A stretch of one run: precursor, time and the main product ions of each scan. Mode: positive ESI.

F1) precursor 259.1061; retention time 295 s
240.213 -> I=62
212.208 -> I=62
196.057 -> I=69
183.099 -> I=62
179.005 -> I=97
164.080 -> I=100
163.076 -> I=56
161.133 -> I=62
149.126 -> I=59
142.941 -> I=59
142.096 -> I=69
135.119 -> I=69
123.080 -> I=62
108.993 -> I=75
95.090 -> I=69

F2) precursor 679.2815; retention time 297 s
677.396 -> I=8
677.343 -> I=8
601.691 -> I=8
543.834 -> I=8
438.766 -> I=8
366.142 -> I=26
365.137 -> I=100
363.180 -> I=10
359.242 -> I=10
338.104 -> I=18
337.103 -> I=71
276.146 -> I=8
274.184 -> I=8
245.149 -> I=8
223.140 -> I=8
183.120 -> I=7
135.080 -> I=7
109.064 -> I=7

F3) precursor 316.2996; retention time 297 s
301.280 -> I=9
299.277 -> I=12
298.272 -> I=17
273.046 -> I=8
252.142 -> I=8
251.148 -> I=8
237.119 -> I=11
189.063 -> I=8
175.148 -> I=8
172.098 -> I=8
165.125 -> I=9
151.146 -> I=9
149.060 -> I=100
131.085 -> I=7
115.054 -> I=8
105.034 -> I=39
101.953 -> I=8
86.114 -> I=8

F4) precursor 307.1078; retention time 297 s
305.176 -> I=83
297.091 -> I=72
289.234 -> I=83
287.145 -> I=93
273.178 -> I=86
249.038 -> I=83
241.104 -> I=69
241.083 -> I=86
231.093 -> I=86
223.125 -> I=100
217.157 -> I=69
213.034 -> I=90
170.002 -> I=79
155.107 -> I=76
149.138 -> I=79
132.090 -> I=69
123.043 -> I=83
98.962 -> I=72

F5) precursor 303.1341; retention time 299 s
287.900 -> I=52
283.152 -> I=57
274.207 -> I=60
267.195 -> I=55
263.020 -> I=57
255.188 -> I=57
249.151 -> I=55
241.117 -> I=52
228.101 -> I=55
221.223 -> I=52
181.085 -> I=55
175.106 -> I=74
143.075 -> I=64
141.048 -> I=64
125.091 -> I=50
124.042 -> I=50
113.062 -> I=62
105.036 -> I=100

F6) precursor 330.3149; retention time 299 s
295.279 -> I=10
294.277 -> I=44
287.283 -> I=9
287.158 -> I=10
277.210 -> I=10
211.209 -> I=13
206.083 -> I=9
189.110 -> I=8
183.102 -> I=9
171.099 -> I=13
155.070 -> I=8
150.061 -> I=18
149.059 -> I=100
127.959 -> I=9
123.041 -> I=8
122.066 -> I=9
121.099 -> I=10
105.034 -> I=43

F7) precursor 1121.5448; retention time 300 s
1117.538 -> I=88
865.396 -> I=81
817.347 -> I=100
723.232 -> I=63
519.106 -> I=66
450.117 -> I=63
364.967 -> I=68
318.092 -> I=68
246.135 -> I=68
221.114 -> I=63
217.110 -> I=95
211.128 -> I=61
202.986 -> I=61
167.108 -> I=61
155.069 -> I=71
149.073 -> I=61
119.081 -> I=61
111.041 -> I=71

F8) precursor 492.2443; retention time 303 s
475.188 -> I=14
459.282 -> I=11
424.154 -> I=8
399.147 -> I=11
355.675 -> I=8
342.105 -> I=14
341.101 -> I=69
296.824 -> I=7
265.109 -> I=10
261.047 -> I=7
203.065 -> I=8
193.085 -> I=63
150.063 -> I=17
149.059 -> I=100
149.020 -> I=10
137.095 -> I=7
117.091 -> I=50
105.033 -> I=24

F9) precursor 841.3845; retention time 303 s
781.321 -> I=50
678.163 -> I=45
601.259 -> I=47
541.245 -> I=100
459.241 -> I=48
421.192 -> I=73
373.418 -> I=53
279.177 -> I=68
262.150 -> I=42
221.132 -> I=66
205.104 -> I=69
187.115 -> I=58
167.108 -> I=42
167.088 -> I=56
163.087 -> I=45
155.087 -> I=45
131.087 -> I=56
123.078 -> I=66

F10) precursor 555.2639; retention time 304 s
495.217 -> I=100
481.439 -> I=42
337.105 -> I=55
293.208 -> I=48
259.142 -> I=35
257.101 -> I=36
256.238 -> I=35
241.095 -> I=36
233.151 -> I=54
197.008 -> I=62
174.102 -> I=39
173.136 -> I=35
153.056 -> I=35
141.112 -> I=62
125.061 -> I=35
117.960 -> I=39
117.069 -> I=59
91.054 -> I=42

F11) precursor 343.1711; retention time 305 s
340.129 -> I=6
331.207 -> I=6
311.218 -> I=10
279.208 -> I=6
273.089 -> I=6
247.109 -> I=6
240.222 -> I=5
222.128 -> I=6
219.078 -> I=6
209.157 -> I=6
209.114 -> I=6
164.077 -> I=16
163.075 -> I=100
154.936 -> I=6
106.036 -> I=13
105.073 -> I=9
105.033 -> I=66
104.075 -> I=6

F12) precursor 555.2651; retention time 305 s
552.342 -> I=40
408.177 -> I=31
394.680 -> I=31
369.225 -> I=31
337.104 -> I=77
332.138 -> I=31
290.158 -> I=33
285.180 -> I=31
234.165 -> I=47
227.159 -> I=53
226.108 -> I=36
225.012 -> I=31
221.087 -> I=33
207.172 -> I=33
163.074 -> I=59
145.101 -> I=31
131.085 -> I=82
117.071 -> I=100

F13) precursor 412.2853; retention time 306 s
385.268 -> I=34
372.209 -> I=34
298.168 -> I=34
298.093 -> I=34
296.150 -> I=36
263.127 -> I=33
231.123 -> I=34
195.123 -> I=40
189.123 -> I=33
184.101 -> I=34
180.138 -> I=34
152.115 -> I=36
145.103 -> I=33
143.106 -> I=33
119.085 -> I=100
108.082 -> I=32
95.084 -> I=33
93.061 -> I=45

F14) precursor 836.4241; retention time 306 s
759.339 -> I=71
706.201 -> I=48
701.321 -> I=49
700.318 -> I=100
699.323 -> I=81
639.302 -> I=49
600.273 -> I=46
580.274 -> I=46
519.253 -> I=67
514.004 -> I=65
459.778 -> I=49
459.225 -> I=78
453.283 -> I=46
399.211 -> I=86
259.142 -> I=51
221.130 -> I=62
155.088 -> I=51
129.070 -> I=44

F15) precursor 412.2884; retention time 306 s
395.214 -> I=27
378.059 -> I=27
361.235 -> I=26
357.211 -> I=24
316.131 -> I=25
290.216 -> I=59
270.146 -> I=25
261.169 -> I=24
249.227 -> I=25
183.106 -> I=41
181.119 -> I=26
152.106 -> I=23
151.105 -> I=27
138.131 -> I=24
135.081 -> I=38
119.087 -> I=100
109.101 -> I=25
107.083 -> I=35

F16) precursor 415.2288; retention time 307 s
413.275 -> I=11
373.061 -> I=8
314.179 -> I=10
281.175 -> I=9
277.104 -> I=8
276.117 -> I=8
255.176 -> I=8
255.119 -> I=8
151.124 -> I=9
136.082 -> I=8
135.079 -> I=11
129.053 -> I=15
120.087 -> I=17
119.086 -> I=100
107.964 -> I=9
107.084 -> I=12
104.848 -> I=10
91.056 -> I=8

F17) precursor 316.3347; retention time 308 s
301.293 -> I=15
300.289 -> I=30
283.287 -> I=12
282.280 -> I=11
279.229 -> I=12
264.266 -> I=16
261.220 -> I=9
260.145 -> I=11
184.204 -> I=9
183.134 -> I=10
173.114 -> I=9
150.061 -> I=21
149.059 -> I=100
137.128 -> I=9
117.005 -> I=9
105.033 -> I=47
96.064 -> I=9
95.082 -> I=10

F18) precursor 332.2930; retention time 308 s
297.241 -> I=12
297.201 -> I=10
290.141 -> I=8
285.103 -> I=9
280.112 -> I=9
279.227 -> I=18
269.267 -> I=12
269.157 -> I=7
191.177 -> I=12
149.059 -> I=100
139.159 -> I=9
135.120 -> I=7
129.072 -> I=8
123.083 -> I=7
106.038 -> I=7
105.035 -> I=55
95.084 -> I=12
86.107 -> I=7

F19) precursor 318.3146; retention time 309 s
316.323 -> I=100
316.260 -> I=7
301.300 -> I=7
300.285 -> I=24
286.198 -> I=6
282.275 -> I=14
280.242 -> I=9
270.283 -> I=6
252.276 -> I=6
245.094 -> I=6
204.962 -> I=6
201.097 -> I=6
185.149 -> I=6
178.091 -> I=6
150.060 -> I=6
149.056 -> I=8
106.041 -> I=7
105.032 -> I=6

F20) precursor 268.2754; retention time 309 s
254.097 -> I=28
245.098 -> I=39
236.089 -> I=100
227.077 -> I=38
214.074 -> I=29
183.112 -> I=26
182.185 -> I=30
178.055 -> I=45
169.049 -> I=59
162.063 -> I=30
160.051 -> I=24
156.040 -> I=25
142.047 -> I=31
133.062 -> I=39
125.096 -> I=37
96.023 -> I=25
93.073 -> I=42
93.034 -> I=25

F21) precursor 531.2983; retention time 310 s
531.292 -> I=25
515.768 -> I=11
457.313 -> I=11
434.673 -> I=14
359.163 -> I=11
349.239 -> I=10
337.128 -> I=10
317.146 -> I=10
277.107 -> I=11
263.126 -> I=17
239.181 -> I=10
217.028 -> I=10
161.100 -> I=10
149.063 -> I=10
133.063 -> I=25
120.087 -> I=11
119.086 -> I=100
107.085 -> I=11

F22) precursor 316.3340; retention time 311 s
313.104 -> I=9
279.234 -> I=8
279.198 -> I=9
278.216 -> I=9
273.164 -> I=9
265.198 -> I=9
256.104 -> I=9
244.018 -> I=12
243.219 -> I=9
182.148 -> I=9
178.081 -> I=11
150.063 -> I=19
149.059 -> I=100
137.062 -> I=9
113.096 -> I=13
106.085 -> I=12
105.033 -> I=33
91.060 -> I=9

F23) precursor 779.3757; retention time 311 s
776.426 -> I=13
640.311 -> I=8
526.334 -> I=9
472.187 -> I=8
468.143 -> I=8
438.195 -> I=18
437.191 -> I=100
365.129 -> I=10
345.216 -> I=10
323.179 -> I=10
303.122 -> I=13
249.110 -> I=8
187.102 -> I=9
161.097 -> I=13
156.007 -> I=9
128.993 -> I=8
125.085 -> I=8
121.101 -> I=8

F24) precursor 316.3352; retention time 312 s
281.242 -> I=8
279.235 -> I=10
238.171 -> I=10
236.092 -> I=9
207.089 -> I=8
181.124 -> I=8
162.088 -> I=8
155.110 -> I=10
153.130 -> I=9
150.057 -> I=14
149.060 -> I=100
135.100 -> I=10
133.051 -> I=10
125.098 -> I=8
113.098 -> I=10
105.031 -> I=19

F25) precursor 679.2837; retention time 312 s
677.403 -> I=10
587.317 -> I=9
454.931 -> I=8
367.137 -> I=13
366.137 -> I=20
365.137 -> I=100
338.109 -> I=15
337.237 -> I=10
337.103 -> I=40
299.172 -> I=9
295.093 -> I=10
283.099 -> I=8
249.220 -> I=8
227.130 -> I=9
193.126 -> I=8
135.079 -> I=8
128.062 -> I=7
121.105 -> I=7

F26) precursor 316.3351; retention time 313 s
279.235 -> I=10
263.234 -> I=6
261.118 -> I=6
252.211 -> I=7
244.059 -> I=8
199.152 -> I=7
163.080 -> I=6
150.065 -> I=16
149.060 -> I=100
147.118 -> I=7
141.171 -> I=6
121.105 -> I=7
113.062 -> I=8
106.089 -> I=10
106.052 -> I=10
106.036 -> I=7
105.033 -> I=47
97.103 -> I=6

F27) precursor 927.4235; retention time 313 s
925.039 -> I=24
924.014 -> I=81
923.011 -> I=100
791.014 -> I=27
735.433 -> I=24
687.307 -> I=27
628.285 -> I=40
567.263 -> I=29
565.971 -> I=44
321.930 -> I=47
306.187 -> I=27
305.184 -> I=48
234.135 -> I=26
171.113 -> I=27
169.099 -> I=29
165.066 -> I=23
135.079 -> I=32
131.083 -> I=30

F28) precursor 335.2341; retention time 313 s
333.200 -> I=71
327.106 -> I=34
319.209 -> I=41
313.210 -> I=41
276.193 -> I=41
268.088 -> I=33
233.065 -> I=33
219.146 -> I=33
216.095 -> I=40
192.102 -> I=41
171.947 -> I=33
158.078 -> I=43
154.865 -> I=43
151.100 -> I=36
150.062 -> I=100
149.059 -> I=53
147.120 -> I=48
105.032 -> I=28

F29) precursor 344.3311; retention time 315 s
309.298 -> I=24
308.293 -> I=31
301.208 -> I=8
288.190 -> I=7
278.286 -> I=13
251.196 -> I=7
226.087 -> I=8
211.149 -> I=7
165.081 -> I=7
164.078 -> I=33
163.074 -> I=100
141.015 -> I=7
137.135 -> I=8
125.058 -> I=7
115.037 -> I=8
106.036 -> I=7
105.034 -> I=46
96.085 -> I=9

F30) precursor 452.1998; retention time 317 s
445.187 -> I=14
444.699 -> I=17
444.202 -> I=30
423.892 -> I=15
361.116 -> I=24
299.074 -> I=14
291.078 -> I=33
274.070 -> I=14
273.067 -> I=65
255.063 -> I=21
252.080 -> I=26
251.081 -> I=86
236.078 -> I=16
235.088 -> I=16
217.106 -> I=14
214.100 -> I=18
155.070 -> I=100
145.019 -> I=21

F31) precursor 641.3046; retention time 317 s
634.733 -> I=56
529.327 -> I=65
525.728 -> I=65
460.666 -> I=63
336.217 -> I=58
316.180 -> I=63
273.068 -> I=60
259.167 -> I=63
203.026 -> I=56
199.143 -> I=100
165.097 -> I=56
163.026 -> I=65
155.082 -> I=53
151.109 -> I=56
142.081 -> I=67
139.077 -> I=56
128.063 -> I=53
105.072 -> I=63

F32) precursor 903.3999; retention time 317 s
857.297 -> I=65
785.399 -> I=68
785.354 -> I=65
697.310 -> I=65
678.660 -> I=65
665.313 -> I=68
607.245 -> I=65
594.320 -> I=65
585.343 -> I=65
545.243 -> I=100
447.190 -> I=65
391.176 -> I=70
375.184 -> I=70
173.135 -> I=62
167.085 -> I=65
125.058 -> I=62
123.041 -> I=68
117.072 -> I=76

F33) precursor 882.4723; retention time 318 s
867.404 -> I=12
866.408 -> I=35
865.406 -> I=48
802.382 -> I=8
741.322 -> I=10
390.363 -> I=8
261.132 -> I=10
243.137 -> I=8
221.122 -> I=11
217.108 -> I=15
193.120 -> I=10
173.082 -> I=20
156.069 -> I=12
155.070 -> I=100
132.128 -> I=7
129.059 -> I=13
127.072 -> I=18
111.045 -> I=33

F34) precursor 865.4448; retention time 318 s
863.412 -> I=23
862.375 -> I=25
555.470 -> I=22
402.676 -> I=21
325.831 -> I=23
300.067 -> I=20
260.059 -> I=20
217.102 -> I=39
201.135 -> I=25
199.100 -> I=21
197.014 -> I=22
184.117 -> I=22
173.080 -> I=33
155.068 -> I=100
133.065 -> I=21
111.043 -> I=20
106.096 -> I=22
78.976 -> I=23

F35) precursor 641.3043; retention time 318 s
639.340 -> I=43
581.251 -> I=50
573.326 -> I=41
546.179 -> I=41
528.279 -> I=48
487.154 -> I=47
453.676 -> I=41
425.133 -> I=41
331.180 -> I=100
263.152 -> I=50
261.109 -> I=47
199.147 -> I=45
196.994 -> I=45
175.145 -> I=47
166.092 -> I=43
119.053 -> I=43
93.069 -> I=41
91.054 -> I=45

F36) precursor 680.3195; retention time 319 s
678.809 -> I=5
678.309 -> I=4
677.805 -> I=7
677.387 -> I=3
677.357 -> I=3
677.285 -> I=4
624.187 -> I=3
619.348 -> I=3
480.685 -> I=3
444.185 -> I=3
367.149 -> I=7
366.139 -> I=24
365.208 -> I=5
365.135 -> I=100
361.203 -> I=4
338.108 -> I=11
337.105 -> I=39
274.079 -> I=3

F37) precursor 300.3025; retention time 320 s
298.096 -> I=6
283.284 -> I=31
282.279 -> I=100
281.209 -> I=8
265.253 -> I=6
263.230 -> I=8
254.912 -> I=5
252.268 -> I=19
239.211 -> I=6
179.035 -> I=5
177.090 -> I=12
166.148 -> I=5
163.075 -> I=7
133.102 -> I=5
123.078 -> I=6
121.103 -> I=9
121.074 -> I=5
106.043 -> I=6

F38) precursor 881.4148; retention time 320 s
878.414 -> I=78
794.336 -> I=72
659.124 -> I=78
580.964 -> I=72
562.300 -> I=83
473.194 -> I=100
433.198 -> I=72
405.250 -> I=81
399.188 -> I=69
265.149 -> I=86
255.179 -> I=69
251.142 -> I=89
240.129 -> I=69
227.153 -> I=83
211.100 -> I=78
149.057 -> I=72
131.086 -> I=94
105.068 -> I=75

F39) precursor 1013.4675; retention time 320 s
1011.412 -> I=68
1010.460 -> I=53
1009.461 -> I=68
893.400 -> I=68
891.277 -> I=62
773.331 -> I=66
593.267 -> I=100
391.229 -> I=68
355.146 -> I=55
343.117 -> I=55
273.167 -> I=57
233.133 -> I=64
209.131 -> I=51
189.074 -> I=53
167.070 -> I=60
157.100 -> I=77
119.087 -> I=53
118.074 -> I=94

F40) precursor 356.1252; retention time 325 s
354.076 -> I=4
340.334 -> I=3
340.294 -> I=4
337.194 -> I=4
301.125 -> I=3
300.077 -> I=4
263.136 -> I=3
201.150 -> I=5
199.093 -> I=3
182.994 -> I=3
179.007 -> I=3
163.997 -> I=3
160.993 -> I=3
149.060 -> I=100
148.002 -> I=4
121.107 -> I=3
105.033 -> I=20
104.987 -> I=3

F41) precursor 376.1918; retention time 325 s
351.169 -> I=3
340.184 -> I=3
338.104 -> I=4
337.105 -> I=3
334.181 -> I=3
333.168 -> I=3
313.164 -> I=3
277.254 -> I=3
265.220 -> I=4
251.126 -> I=3
225.090 -> I=3
207.114 -> I=3
162.988 -> I=3
150.063 -> I=17
149.060 -> I=100
119.063 -> I=3
109.045 -> I=3
105.033 -> I=21

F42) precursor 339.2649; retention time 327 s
337.104 -> I=100

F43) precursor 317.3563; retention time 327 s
281.255 -> I=4
263.238 -> I=3
254.255 -> I=2
245.225 -> I=4
208.180 -> I=2
197.153 -> I=3
165.125 -> I=3
161.130 -> I=3
151.062 -> I=4
150.063 -> I=11
149.060 -> I=100
141.093 -> I=2
119.088 -> I=2
111.117 -> I=3
106.037 -> I=4
105.034 -> I=39

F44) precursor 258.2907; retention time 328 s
256.266 -> I=18
247.115 -> I=18
241.045 -> I=17
240.262 -> I=14
230.099 -> I=19
218.122 -> I=19
215.178 -> I=20
192.096 -> I=18
177.125 -> I=22
164.080 -> I=46
163.075 -> I=100
133.014 -> I=17
131.013 -> I=24
121.107 -> I=18
117.093 -> I=18
105.036 -> I=23

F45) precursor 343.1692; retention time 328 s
341.124 -> I=5
325.174 -> I=5
302.074 -> I=5
300.180 -> I=5
279.242 -> I=5
243.044 -> I=6
233.086 -> I=5
205.125 -> I=5
173.075 -> I=6
164.076 -> I=13
163.075 -> I=100
141.086 -> I=5
110.982 -> I=5
109.099 -> I=5
107.036 -> I=5
106.050 -> I=5
105.034 -> I=43
90.055 -> I=5

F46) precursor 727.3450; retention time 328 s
589.279 -> I=42
563.248 -> I=50
515.686 -> I=39
489.280 -> I=45
487.224 -> I=37
451.366 -> I=39
416.051 -> I=42
367.191 -> I=56
346.291 -> I=44
339.190 -> I=44
337.117 -> I=39
285.187 -> I=37
255.118 -> I=48
225.163 -> I=100
223.095 -> I=37
194.113 -> I=47
157.105 -> I=39
144.073 -> I=39

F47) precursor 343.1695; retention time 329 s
341.116 -> I=4
305.246 -> I=3
305.193 -> I=3
296.292 -> I=3
265.017 -> I=4
233.074 -> I=4
229.051 -> I=3
224.020 -> I=3
222.078 -> I=3
164.078 -> I=13
163.075 -> I=100
145.111 -> I=3
130.981 -> I=3
121.103 -> I=3
106.048 -> I=5
105.034 -> I=24
100.932 -> I=3
95.086 -> I=4

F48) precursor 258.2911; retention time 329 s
256.266 -> I=22
242.152 -> I=19
240.268 -> I=19
238.189 -> I=18
237.138 -> I=23
215.064 -> I=18
214.065 -> I=19
203.176 -> I=33
164.078 -> I=32
163.075 -> I=100
160.996 -> I=23
123.098 -> I=19
113.062 -> I=20
112.083 -> I=24
106.041 -> I=22
105.034 -> I=21
100.922 -> I=19
96.992 -> I=23

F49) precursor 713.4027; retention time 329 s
691.347 -> I=67
653.378 -> I=69
642.310 -> I=78
451.282 -> I=64
442.196 -> I=92
441.204 -> I=75
431.235 -> I=67
408.213 -> I=67
380.203 -> I=72
337.106 -> I=100
323.198 -> I=69
313.118 -> I=69
259.148 -> I=69
221.152 -> I=69
220.159 -> I=64
160.072 -> I=64
152.872 -> I=67
112.043 -> I=61

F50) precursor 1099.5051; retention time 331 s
1096.501 -> I=35
1095.513 -> I=100
1094.500 -> I=42
920.388 -> I=35
919.401 -> I=34
859.368 -> I=50
799.348 -> I=31
695.279 -> I=30
679.301 -> I=53
619.278 -> I=47
219.111 -> I=39
209.131 -> I=33
207.120 -> I=38
205.097 -> I=30
179.080 -> I=45
131.085 -> I=35
121.101 -> I=34
91.052 -> I=37

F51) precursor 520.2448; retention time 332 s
501.348 -> I=13
365.153 -> I=10
337.124 -> I=40
329.047 -> I=9
328.214 -> I=10
294.100 -> I=16
293.101 -> I=58
194.087 -> I=14
193.175 -> I=12
193.085 -> I=70
190.117 -> I=10
187.108 -> I=10
173.099 -> I=9
163.073 -> I=14
150.063 -> I=16
149.060 -> I=100
106.036 -> I=15
105.033 -> I=70

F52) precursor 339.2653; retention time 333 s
337.236 -> I=7
337.105 -> I=100
336.763 -> I=3
298.155 -> I=4
257.126 -> I=4
247.162 -> I=3
240.034 -> I=3
223.176 -> I=3
212.089 -> I=3
206.165 -> I=3
191.111 -> I=3
175.113 -> I=3
162.015 -> I=3
155.107 -> I=3
143.077 -> I=3
126.058 -> I=3
123.116 -> I=3
122.057 -> I=3

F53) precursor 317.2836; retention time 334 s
281.248 -> I=7
279.231 -> I=7
273.200 -> I=6
264.234 -> I=9
263.232 -> I=15
253.253 -> I=11
245.227 -> I=7
193.160 -> I=6
155.142 -> I=11
153.128 -> I=7
150.062 -> I=17
149.060 -> I=100
147.121 -> I=5
137.093 -> I=7
133.097 -> I=9
123.116 -> I=11
106.037 -> I=7
105.034 -> I=32

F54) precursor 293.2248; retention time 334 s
291.195 -> I=18
277.211 -> I=32
276.198 -> I=21
275.198 -> I=49
258.103 -> I=18
224.136 -> I=17
223.132 -> I=100
205.156 -> I=17
205.124 -> I=19
187.131 -> I=17
179.108 -> I=22
165.127 -> I=17
163.111 -> I=38
161.133 -> I=17
149.096 -> I=41
135.086 -> I=15
115.955 -> I=18
95.053 -> I=15

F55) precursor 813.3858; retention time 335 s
810.387 -> I=52
732.351 -> I=78
453.215 -> I=45
436.071 -> I=45
393.205 -> I=72
342.216 -> I=52
251.178 -> I=100
216.121 -> I=43
183.117 -> I=59
181.096 -> I=52
160.107 -> I=43
155.086 -> I=65
147.117 -> I=57
145.098 -> I=76
143.082 -> I=60
129.071 -> I=53
128.060 -> I=67
117.074 -> I=52

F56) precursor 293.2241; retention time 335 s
291.193 -> I=36
277.214 -> I=48
275.199 -> I=61
247.206 -> I=23
223.134 -> I=54
193.120 -> I=19
177.117 -> I=32
171.100 -> I=18
163.109 -> I=22
161.099 -> I=19
160.119 -> I=18
151.111 -> I=100
133.101 -> I=42
131.085 -> I=23
127.108 -> I=20
123.081 -> I=26
122.109 -> I=20
95.051 -> I=40

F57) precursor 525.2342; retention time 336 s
523.323 -> I=70
505.376 -> I=58
498.982 -> I=56
453.337 -> I=100
391.243 -> I=58
383.050 -> I=58
367.196 -> I=63
311.133 -> I=63
305.107 -> I=67
281.155 -> I=56
271.137 -> I=72
269.075 -> I=67
222.152 -> I=53
222.072 -> I=56
167.111 -> I=56
162.096 -> I=63
133.085 -> I=58
119.079 -> I=56

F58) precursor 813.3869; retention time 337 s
733.354 -> I=54
631.860 -> I=56
551.676 -> I=52
513.240 -> I=61
478.272 -> I=52
311.215 -> I=50
251.180 -> I=100
231.068 -> I=46
223.125 -> I=50
197.044 -> I=46
183.118 -> I=48
169.105 -> I=85
157.100 -> I=81
155.084 -> I=78
133.103 -> I=57
129.073 -> I=74
121.101 -> I=50
117.069 -> I=46

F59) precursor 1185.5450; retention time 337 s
1067.422 -> I=44
1066.475 -> I=41
1065.449 -> I=100
1005.423 -> I=40
947.439 -> I=36
946.405 -> I=37
945.409 -> I=39
886.377 -> I=43
885.380 -> I=57
826.377 -> I=35
825.365 -> I=46
705.311 -> I=39
645.309 -> I=49
563.302 -> I=36
525.261 -> I=36
443.261 -> I=43
247.150 -> I=38
131.081 -> I=36

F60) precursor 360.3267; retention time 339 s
326.136 -> I=5
285.143 -> I=5
284.170 -> I=4
250.094 -> I=6
241.030 -> I=5
240.056 -> I=4
233.186 -> I=4
212.167 -> I=5
202.171 -> I=5
191.141 -> I=4
164.081 -> I=12
163.075 -> I=100
149.054 -> I=5
106.038 -> I=9
105.075 -> I=4
105.034 -> I=27
104.985 -> I=4
104.070 -> I=23

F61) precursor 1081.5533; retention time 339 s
693.314 -> I=24
458.521 -> I=18
437.085 -> I=19
401.247 -> I=18
355.004 -> I=20
317.160 -> I=20
317.100 -> I=18
255.179 -> I=20
255.099 -> I=21
255.045 -> I=23
249.170 -> I=18
217.105 -> I=33
173.078 -> I=20
157.109 -> I=26
156.074 -> I=22
155.069 -> I=100
127.076 -> I=22
111.044 -> I=32

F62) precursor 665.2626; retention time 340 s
663.350 -> I=6
625.271 -> I=6
584.727 -> I=4
561.796 -> I=4
545.315 -> I=4
426.705 -> I=4
366.135 -> I=7
352.123 -> I=12
351.119 -> I=100
346.047 -> I=5
344.234 -> I=5
338.111 -> I=17
337.103 -> I=35
268.143 -> I=5
263.117 -> I=5
199.067 -> I=6
197.133 -> I=6
109.028 -> I=4

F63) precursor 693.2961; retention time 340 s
691.402 -> I=10
690.450 -> I=12
530.297 -> I=10
499.231 -> I=9
483.155 -> I=9
477.321 -> I=9
417.184 -> I=9
381.224 -> I=9
366.976 -> I=9
366.136 -> I=18
365.136 -> I=57
352.122 -> I=22
351.122 -> I=100
337.103 -> I=9
252.183 -> I=10
192.143 -> I=9
121.101 -> I=15
99.973 -> I=9

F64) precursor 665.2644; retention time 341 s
550.341 -> I=5
550.225 -> I=5
511.294 -> I=5
471.289 -> I=5
466.333 -> I=5
448.095 -> I=6
418.977 -> I=5
404.242 -> I=6
382.218 -> I=6
352.123 -> I=27
351.119 -> I=100
337.105 -> I=75
335.120 -> I=6
208.086 -> I=5
183.010 -> I=6
165.086 -> I=5
155.110 -> I=5
143.087 -> I=6

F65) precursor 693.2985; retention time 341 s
677.490 -> I=6
556.286 -> I=6
524.051 -> I=6
469.262 -> I=6
428.090 -> I=6
366.137 -> I=28
365.136 -> I=100
353.847 -> I=7
352.127 -> I=6
351.119 -> I=62
311.881 -> I=6
279.179 -> I=7
262.137 -> I=6
243.230 -> I=6
171.111 -> I=7
169.049 -> I=6
105.068 -> I=6
93.067 -> I=6

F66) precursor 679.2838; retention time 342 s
663.742 -> I=4
561.174 -> I=3
487.286 -> I=4
445.304 -> I=4
366.137 -> I=17
365.137 -> I=42
353.133 -> I=5
352.124 -> I=28
351.120 -> I=100
338.108 -> I=11
337.102 -> I=27
333.230 -> I=3
331.213 -> I=4
230.021 -> I=3
203.063 -> I=4
175.164 -> I=3
167.088 -> I=3
146.082 -> I=3

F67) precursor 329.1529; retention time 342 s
293.210 -> I=10
281.929 -> I=8
276.236 -> I=7
275.198 -> I=7
249.035 -> I=7
248.214 -> I=6
172.056 -> I=6
163.075 -> I=84
150.065 -> I=9
149.060 -> I=100
145.101 -> I=8
138.987 -> I=7
133.099 -> I=6
119.049 -> I=41
106.039 -> I=6
105.033 -> I=21
91.054 -> I=21
79.052 -> I=6

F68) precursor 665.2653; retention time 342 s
663.322 -> I=5
650.434 -> I=4
499.227 -> I=5
498.174 -> I=4
417.201 -> I=5
393.216 -> I=4
388.221 -> I=5
353.126 -> I=8
352.122 -> I=26
351.119 -> I=100
338.106 -> I=30
337.105 -> I=81
335.171 -> I=6
258.183 -> I=5
254.119 -> I=4
215.108 -> I=4
203.139 -> I=4
109.101 -> I=4

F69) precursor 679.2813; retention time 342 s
676.817 -> I=4
664.396 -> I=5
478.212 -> I=5
442.861 -> I=5
384.913 -> I=5
366.136 -> I=17
365.136 -> I=79
353.126 -> I=6
352.124 -> I=28
351.120 -> I=100
339.116 -> I=4
338.107 -> I=6
337.103 -> I=46
330.137 -> I=4
243.857 -> I=4
149.056 -> I=4
119.051 -> I=6
99.085 -> I=4

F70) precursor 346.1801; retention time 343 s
311.236 -> I=6
307.173 -> I=6
299.275 -> I=6
286.158 -> I=6
219.151 -> I=7
205.199 -> I=6
201.092 -> I=7
165.077 -> I=6
164.077 -> I=15
163.075 -> I=100
162.149 -> I=7
150.065 -> I=8
149.060 -> I=72
120.059 -> I=6
119.050 -> I=26
106.036 -> I=11
105.035 -> I=7
91.054 -> I=8

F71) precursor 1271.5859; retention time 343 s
1213.519 -> I=55
1211.502 -> I=52
1154.512 -> I=45
1152.490 -> I=97
1151.494 -> I=100
1093.469 -> I=52
1092.458 -> I=52
1091.468 -> I=88
1031.448 -> I=57
972.432 -> I=62
971.427 -> I=71
792.372 -> I=83
409.254 -> I=46
303.164 -> I=48
291.124 -> I=45
183.118 -> I=41
159.082 -> I=41
117.069 -> I=78

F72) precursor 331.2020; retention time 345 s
313.271 -> I=7
311.292 -> I=3
239.132 -> I=3
231.144 -> I=3
221.226 -> I=3
211.137 -> I=3
209.113 -> I=3
189.112 -> I=3
182.145 -> I=3
169.160 -> I=3
161.095 -> I=3
155.107 -> I=3
153.022 -> I=3
150.062 -> I=11
149.838 -> I=3
149.060 -> I=100
106.037 -> I=9
105.034 -> I=29

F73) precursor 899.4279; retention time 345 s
839.390 -> I=40
719.329 -> I=42
659.294 -> I=43
637.210 -> I=45
539.252 -> I=45
479.235 -> I=52
457.254 -> I=49
337.215 -> I=100
277.193 -> I=52
266.144 -> I=40
249.158 -> I=49
222.137 -> I=46
221.125 -> I=45
217.128 -> I=45
195.114 -> I=49
191.106 -> I=40
142.078 -> I=69
131.087 -> I=62

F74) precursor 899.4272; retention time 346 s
897.509 -> I=61
897.392 -> I=61
897.304 -> I=92
896.445 -> I=71
659.302 -> I=55
599.290 -> I=53
479.235 -> I=63
458.262 -> I=57
391.239 -> I=78
348.215 -> I=53
337.218 -> I=84
277.194 -> I=86
226.123 -> I=55
221.129 -> I=80
168.110 -> I=59
143.087 -> I=78
131.087 -> I=100
104.995 -> I=53

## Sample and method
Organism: Homo sapiens
Acquired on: maXis
Sample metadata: material: skin swab
Study: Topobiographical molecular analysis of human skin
